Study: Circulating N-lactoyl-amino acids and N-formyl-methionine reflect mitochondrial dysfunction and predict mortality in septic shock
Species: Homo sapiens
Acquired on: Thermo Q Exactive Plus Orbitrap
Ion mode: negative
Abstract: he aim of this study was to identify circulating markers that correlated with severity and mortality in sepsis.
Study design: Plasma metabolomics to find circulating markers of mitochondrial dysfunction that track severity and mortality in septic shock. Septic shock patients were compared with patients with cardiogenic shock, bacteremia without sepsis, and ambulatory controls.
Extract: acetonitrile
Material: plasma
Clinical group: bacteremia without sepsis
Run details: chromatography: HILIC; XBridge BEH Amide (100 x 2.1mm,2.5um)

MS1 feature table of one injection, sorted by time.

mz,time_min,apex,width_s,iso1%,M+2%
385.016,8.21,3.8e4,20,-,-
369.042,8.21,3.6e4,21,-,-
143.082,8.21,3.1e4,15,-,-
497.118,8.21,2.6e4,12,-,-
283.133,8.21,2.4e4,14,-,-
349.040,8.21,2.2e4,16,-,-
415.069,8.21,2.2e4,24,-,-
150.002,8.21,2.0e4,79,-,-
515.148,8.21,1.9e4,6,-,-
333.066,8.23,4.5e4,16,-,-
145.050,8.23,4.4e4,125,-,-
512.082,8.23,2.4e4,16,-,-
177.129,8.23,2.0e4,69,-,-
149.045,8.25,2.0e4,39,-,-
187.061,8.25,2.0e4,194,-,-
433.026,8.27,3.5e4,65,-,-
281.031,8.27,2.8e4,14,-,-
467.019,8.29,1.9e4,21,-,-
451.046,8.31,2.6e4,26,-,-
161.093,8.38,2.4e4,24,-,-
213.002,8.38,2.1e4,239,-,-
116.960,8.40,3.2e4,226,-,-
204.913,8.40,3.1e4,175,-,-
188.939,8.42,2.1e4,33,-,-
116.929,8.46,7.4e5,39,-,-
200.945,8.50,2.7e4,190,-,-
286.974,8.59,6.7e4,188,-,-
439.032,8.61,2.2e4,23,-,-
200.955,8.63,4.8e4,233,-,-
352.946,8.63,2.1e4,28,-,-
137.996,8.65,2.0e4,154,-,-
136.033,8.67,7.1e5,93,-,-
154.026,8.69,2.1e4,33,-,-
191.108,8.72,2.5e4,25,-,-
270.943,8.78,3.0e4,177,-,-
96.978,8.80,2.5e4,186,-,-
78.959,8.87,4.5e5,218,-,-
359.990,8.87,2.0e4,27,-,-
237.091,8.89,3.0e4,77,-,-
136.962,8.91,2.2e4,122,-,-
191.011,8.93,5.7e4,66,-,-
288.950,8.93,3.1e4,49,-,-
479.928,8.93,2.4e4,59,-,-
104.928,8.93,2.2e4,13,-,-
561.931,8.95,2.9e4,62,-,-
658.068,8.95,2.3e4,47,-,-
240.007,8.95,2.1e4,50,-,-
559.941,8.95,2.0e4,64,-,-
425.998,8.97,2.4e5,66,-,-
192.023,8.99,5.0e5,85,-,-
710.979,8.99,5.5e4,41,-,-
567.939,8.99,4.4e4,66,-,-
344.023,8.99,4.3e4,55,-,-
118.999,8.99,2.8e4,99,-,-
111.009,9.01,4.6e5,86,-,-
103.920,9.01,3.4e4,50,-,-
605.895,9.01,2.3e4,55,-,-
547.994,9.01,2.1e4,51,-,-
435.001,9.01,1.9e4,55,-,-
343.978,9.04,1.1e5,46,-,-
465.990,9.04,6.7e4,68,-,-
427.001,9.04,3.7e4,55,-,-
625.971,9.04,2.8e4,66,-,-
433.014,9.04,2.2e4,135,-,-
200.986,9.06,1.8e5,114,8,-
485.936,9.06,7.8e4,64,-,-
590.005,9.06,4.6e4,59,-,-
583.913,9.06,4.3e4,54,-,-
343.967,9.06,4.1e4,45,-,-
293.997,9.06,2.4e4,23,-,-
159.894,9.06,2.1e4,74,-,-
344.036,9.06,1.9e4,22,-,-
501.910,9.06,1.9e4,49,-,-
242.985,9.08,3.5e4,161,-,-
523.975,9.10,3.6e4,50,-,-
112.013,9.10,2.8e4,121,-,-
128.010,9.10,2.0e4,109,-,-
190.036,9.12,2.2e5,64,-,-
463.954,9.12,1.7e5,63,16,-
193.024,9.12,1.2e5,75,-,-
461.965,9.12,1.1e5,62,18,-
508.001,9.12,1.0e5,64,-,-
294.994,9.12,6.9e4,46,-,-
504.012,9.12,3.0e4,42,-,-
344.212,9.12,3.0e4,8,-,-
86.001,9.12,2.9e4,46,-,-
477.939,9.12,2.7e4,62,-,-
226.976,9.12,2.2e4,38,-,-
313.004,9.12,2.1e4,69,-,-
300.005,9.14,6.1e4,49,-,-
315.049,9.14,3.5e4,12,-,-
688.997,9.16,5.2e4,44,-,-
116.983,9.16,2.9e4,68,-,-
149.009,9.19,4.2e4,147,-,-
293.088,9.19,3.0e4,60,-,-
131.010,9.25,2.1e4,113,-,-
830.938,9.25,2.1e4,31,-,-
136.999,9.25,2.1e4,252,-,-
88.988,9.27,2.7e5,103,-,-
543.968,9.27,5.4e4,71,-,-
483.946,9.27,2.8e4,60,-,-
191.013,9.29,5.1e4,63,-,-
351.869,9.29,2.8e4,51,-,-
274.891,9.29,2.6e4,61,-,-
344.029,9.29,2.4e4,50,-,-
318.848,9.31,2.5e4,91,-,-
467.141,9.31,2.2e4,123,-,-
191.108,9.34,2.4e4,17,-,-
154.026,9.38,2.2e4,216,-,-
160.893,9.40,2.2e4,178,-,-
118.952,9.44,4.8e4,193,-,-
177.903,9.44,2.0e4,69,-,-
124.991,9.46,2.0e4,148,-,-
122.025,9.49,6.9e4,206,-,-
175.946,9.51,2.1e4,240,-,-
84.021,9.55,2.0e4,321,-,-
368.976,9.62,2.6e4,203,-,-
276.950,9.96,3.8e4,242,-,-
172.950,9.96,3.2e4,151,-,-
312.891,9.96,1.9e4,49,-,-
198.918,10.05,3.2e4,274,-,-
252.979,10.05,1.9e4,142,-,-
258.921,10.11,4.8e4,189,-,-
462.938,10.11,2.0e4,163,-,-
278.932,10.18,6.2e4,205,-,-
278.001,10.18,4.8e4,170,-,-
320.914,10.18,2.8e4,240,-,-
172.951,10.18,2.7e4,33,-,-
344.005,10.20,6.7e4,84,-,-
278.987,10.27,2.9e4,231,-,-
360.935,10.29,4.0e4,219,-,-
172.951,10.35,2.7e4,25,-,-
336.888,10.40,2.3e4,249,-,-
172.951,10.49,2.9e4,21,-,-
340.924,10.53,3.4e4,110,-,-
410.987,10.53,3.2e4,148,-,-
364.961,10.57,8.8e4,250,-,-
345.015,10.59,5.8e4,241,-,-
380.935,10.62,5.7e4,242,-,-
172.950,10.66,2.5e4,25,-,-
260.976,10.75,2.3e5,262,-,-
282.958,10.75,2.0e5,253,-,-
247.990,10.75,5.8e4,186,-,-
387.026,10.75,3.6e4,234,-,-
360.990,10.77,2.2e4,223,-,-
122.025,10.81,6.2e4,43,-,-
344.959,10.81,3.9e4,216,-,-
143.991,10.86,2.5e4,142,-,-
141.012,10.86,1.9e4,11,-,-
223.020,11.03,1.9e5,383,-,-
122.025,11.03,5.9e4,22,-,-
442.938,11.03,1.9e4,172,-,-
178.973,11.05,5.6e5,283,-,-
78.959,11.05,4.0e5,128,-,-
305.023,11.05,9.2e4,295,-,-
298.932,11.10,1.0e5,246,-,-
118.927,11.14,4.7e4,199,-,-
342.979,11.14,2.6e4,241,-,-
273.883,11.19,6.7e4,103,-,-
274.881,11.23,3.6e4,96,-,-
256.950,11.25,6.1e4,227,-,-
196.910,11.25,2.7e4,97,-,-
236.953,11.27,6.0e4,207,-,-
198.984,11.27,2.6e4,213,-,-
216.928,11.32,1.1e5,274,-,-
276.895,11.32,3.0e4,191,-,-
114.934,11.43,8.8e4,209,-,-
122.025,11.43,5.7e4,13,-,-
246.950,11.45,5.6e4,209,-,-
272.883,11.47,3.0e5,103,-,-
196.903,11.47,8.0e4,107,-,-
284.920,11.49,2.7e4,96,-,-
294.906,11.49,2.2e4,212,-,-
314.905,11.51,3.2e4,237,-,-
195.906,11.54,3.0e5,105,-,-
194.947,11.54,8.3e4,305,-,-
192.911,11.62,1.0e5,111,-,-
84.951,11.62,2.1e4,108,-,-
174.947,11.65,3.5e5,272,-,-
141.011,11.69,2.0e4,198,-,-
196.895,11.71,2.0e4,85,-,-
91.030,11.80,1.4e5,30,-,-
446.964,11.80,3.3e4,161,-,-
176.936,11.84,3.9e4,244,-,-
252.924,11.91,1.1e5,206,-,-
350.861,11.91,5.5e4,103,-,-
117.929,11.93,1.8e5,244,-,-
172.952,11.93,2.6e4,66,-,-
234.914,11.97,5.9e4,232,-,-
270.889,11.97,1.9e4,91,-,-
191.011,12.04,2.4e4,61,-,-
99.926,12.06,7.3e4,329,-,-
294.994,12.06,2.0e4,116,-,-
312.891,12.13,2.6e4,124,-,-
254.913,12.15,2.5e4,238,-,-
330.902,12.15,2.5e4,132,-,-
91.030,12.26,1.2e5,16,-,-
143.916,12.57,1.9e5,246,-,-
144.916,12.59,2.6e4,152,-,-
267.917,12.63,2.3e4,166,-,-
173.957,12.72,4.4e5,325,-,-
91.030,12.77,1.2e5,20,-,-
173.957,13.03,4.7e5,19,-,-
91.030,13.03,1.1e5,9,-,-
91.030,13.12,1.0e5,5,-,-
130.061,13.23,4.6e4,225,-,-
119.035,13.32,5.1e5,24,-,-
91.030,13.32,1.1e5,11,-,-
173.957,13.34,5.2e5,15,-,-
173.957,13.43,5.5e5,5,-,-
342.998,13.49,2.2e4,57,-,-
91.030,13.58,1.3e5,24,-,-
195.913,13.58,3.3e4,166,-,-
333.858,13.63,2.4e4,143,-,-
294.943,13.67,2.9e4,148,-,-
165.019,13.76,1.1e5,77,-,-
173.957,13.78,6.2e5,16,-,-
92.975,13.82,3.1e4,487,-,-
173.957,13.96,6.2e5,13,-,-
292.946,13.98,2.6e5,151,-,-
287.912,14.04,4.4e4,115,-,-
119.035,14.07,5.3e5,38,-,-
91.030,14.07,1.6e5,21,-,-
293.945,14.07,4.2e4,138,-,-
176.843,14.07,2.4e4,30,-,-
233.924,14.09,1.4e5,139,-,-
255.881,14.09,6.5e4,166,-,-
274.891,14.09,4.1e4,74,-,-
366.886,14.09,2.2e4,102,-,-
293.176,14.11,4.2e5,9,18,-
286.912,14.11,2.6e5,118,-,-
273.891,14.11,1.6e5,145,-,-
90.010,14.11,1.5e5,35,-,-
288.909,14.11,1.1e5,118,-,-
370.869,14.11,8.6e4,107,27,-
467.141,14.11,6.5e4,9,25,-
364.889,14.11,4.5e4,109,-,-
351.869,14.11,4.3e4,65,-,-
177.903,14.11,2.7e4,86,-,-
236.106,14.11,2.2e4,13,-,-
220.971,14.13,1.2e5,105,-,-
141.021,14.13,2.7e4,7,-,-
268.902,14.13,2.3e4,114,-,-
185.155,14.18,3.0e4,8,-,-
265.148,14.20,1.5e5,5,-,-
132.868,14.20,6.6e4,8,-,-
134.865,14.20,5.2e4,7,-,-
222.968,14.20,4.9e4,105,-,-
316.979,14.20,4.2e4,72,-,-
269.212,14.20,2.5e4,7,-,-
288.899,14.20,2.4e4,33,-,-
350.945,14.20,1.9e4,8,-,-
234.976,14.22,3.1e5,83,5,30
240.871,14.22,2.2e5,12,-,-
311.169,14.22,2.0e5,4,-,-
238.870,14.22,1.7e5,12,-,-
234.872,14.22,1.5e5,10,-,-
237.871,14.22,1.5e5,13,-,-
227.202,14.22,1.4e5,5,-,-
242.873,14.22,9.6e4,10,-,-
236.871,14.22,8.6e4,12,-,-
239.872,14.22,8.4e4,10,-,-
268.942,14.22,6.2e4,10,-,-
246.958,14.22,5.9e4,114,-,-
162.893,14.22,5.3e4,12,-,-
297.244,14.22,4.8e4,5,-,-
217.003,14.22,4.5e4,71,-,-
318.848,14.22,4.4e4,12,-,-
160.893,14.22,4.4e4,10,-,-
271.228,14.22,4.4e4,5,-,-
231.979,14.22,3.8e4,8,-,-
156.895,14.22,3.6e4,12,-,-
316.848,14.22,3.4e4,9,-,-
315.849,14.22,3.4e4,10,-,-
314.979,14.22,3.0e4,8,-,-
147.947,14.22,2.9e4,53,-,-
174.993,14.22,2.6e4,12,-,-
312.850,14.22,2.6e4,14,-,-
161.894,14.22,2.1e4,18,-,-
325.184,14.24,1.9e5,5,-,-
106.041,14.24,1.6e5,25,-,-
339.200,14.24,9.8e4,4,-,-
281.249,14.24,8.2e4,5,-,-
241.218,14.24,7.5e4,5,-,-
116.025,14.24,7.1e4,12,-,-
159.894,14.24,3.6e4,9,-,-
299.259,14.24,2.9e4,5,-,-
164.895,14.24,2.3e4,12,-,-
158.893,14.24,2.2e4,10,-,-
133.041,14.24,1.9e4,22,-,-
118.041,14.26,1.7e5,17,-,-
352.213,14.26,1.5e5,7,25,-
130.041,14.26,1.3e5,9,-,-
120.057,14.26,1.0e5,17,-,-
144.057,14.26,7.8e4,10,-,-
132.057,14.26,7.2e4,13,-,-
235.122,14.26,5.8e4,7,-,-
269.249,14.26,5.5e4,5,-,-
117.046,14.26,3.3e4,14,-,-
169.052,14.26,2.7e4,10,-,-
148.052,14.26,2.2e4,33,-,-
201.026,14.26,2.1e4,155,-,-
134.047,14.28,7.4e4,17,-,-
252.979,14.28,5.1e4,78,-,-
292.192,14.28,4.2e4,5,-,-
156.057,14.28,4.0e4,12,-,-
221.155,14.28,3.3e4,8,-,-
181.052,14.28,2.9e4,8,-,-
195.068,14.28,2.2e4,9,-,-
142.041,14.31,8.5e4,10,-,-
168.057,14.31,2.1e4,8,-,-
173.957,14.33,7.5e5,20,-,-
119.035,14.33,6.0e5,16,-,-
304.928,14.33,1.6e5,105,-,-
244.961,14.33,1.3e5,133,-,-
250.982,14.33,1.2e5,94,-,-
122.025,14.33,7.4e4,169,-,-
306.925,14.33,2.7e4,71,-,-
150.002,14.33,2.1e4,60,-,-
412.993,14.33,2.0e4,33,-,-
227.005,14.35,6.5e5,109,3,8
214.969,14.35,3.6e4,138,-,-
344.958,14.35,2.8e4,25,-,-
238.994,14.35,2.4e4,33,-,-
418.968,14.37,2.1e4,22,-,-
285.990,14.39,1.0e5,55,-,-
391.289,14.39,8.3e4,10,-,-
167.983,14.41,1.1e5,70,-,-
233.978,14.41,1.0e5,156,-,-
305.927,14.41,3.5e4,76,-,-
328.984,14.44,4.5e4,31,-,-
181.010,14.46,4.1e5,53,5,-
358.946,14.46,3.5e4,32,-,-
180.042,14.46,2.2e4,69,-,-
167.987,14.48,2.4e4,90,-,-
284.920,14.48,2.2e4,29,-,-
422.928,14.48,2.1e4,26,-,-
368.921,14.48,2.0e4,25,-,-
246.981,14.50,1.7e5,30,-,-
234.922,14.50,9.0e4,143,-,-
286.974,14.50,4.6e4,26,-,-
150.031,14.50,2.2e4,56,-,-
278.987,14.50,2.2e4,30,-,-
245.961,14.50,2.2e4,61,-,-
179.038,14.52,2.9e5,31,-,-
257.016,14.52,7.8e4,62,-,-
262.955,14.52,7.3e4,31,-,-
156.944,14.52,6.8e4,105,-,-
184.994,14.52,5.3e4,72,-,-
189.089,14.52,3.6e4,18,-,-
302.948,14.52,3.2e4,25,-,-
351.012,14.52,3.0e4,43,-,-
396.931,14.52,2.0e4,52,-,-
336.964,14.54,7.9e4,47,-,-
228.005,14.54,5.6e4,73,-,-
330.990,14.54,4.1e4,32,-,-
196.984,14.54,3.9e4,56,-,-
352.937,14.54,2.2e4,47,-,-
329.031,14.57,6.8e4,42,-,-
270.943,14.59,4.2e4,53,-,-
522.887,14.61,2.1e4,25,-,-
397.045,14.61,2.0e4,27,-,-
179.038,14.63,2.6e5,5,-,-
314.929,14.63,6.0e4,60,-,-
175.954,14.63,3.2e4,103,-,-
172.882,14.63,2.3e4,88,-,-
118.918,14.63,2.2e4,19,-,-
335.035,14.65,2.3e4,17,-,-
168.981,14.67,7.4e4,77,-,-
330.956,14.67,1.9e4,56,-,-
313.053,14.70,9.4e4,38,16,-
350.861,14.70,5.3e4,51,-,-
164.012,14.70,4.2e4,38,-,-
195.906,14.72,3.8e5,53,-,-
174.962,14.72,1.2e5,122,-,-
198.991,14.72,7.3e4,59,-,-
172.950,14.72,6.1e4,78,-,-
381.977,14.72,4.8e4,53,-,-
376.307,14.72,3.0e4,12,-,-
268.998,14.72,2.9e4,52,-,-
338.964,14.72,2.5e4,47,-,-
316.927,14.72,2.3e4,49,-,-
170.046,14.72,2.1e4,64,-,-
374.328,14.74,9.1e4,9,-,-
334.939,14.74,7.3e4,55,-,-
291.084,14.74,3.7e4,10,-,-
190.036,14.74,2.5e4,30,-,-
347.938,14.74,2.2e4,21,-,-
239.017,14.74,2.2e4,39,-,-
330.902,14.76,2.5e4,45,-,-
197.994,14.78,1.1e5,60,14,-
155.947,14.78,1.1e5,115,-,-
311.902,14.78,8.6e4,110,-,-
212.929,14.78,2.6e4,53,-,-
173.034,14.78,2.5e4,74,-,-
256.961,14.80,1.6e5,52,-,-
348.935,14.80,8.4e4,26,21,-
396.865,14.80,6.1e4,26,-,-
172.952,14.80,5.6e4,29,-,-
414.876,14.80,5.1e4,25,-,-
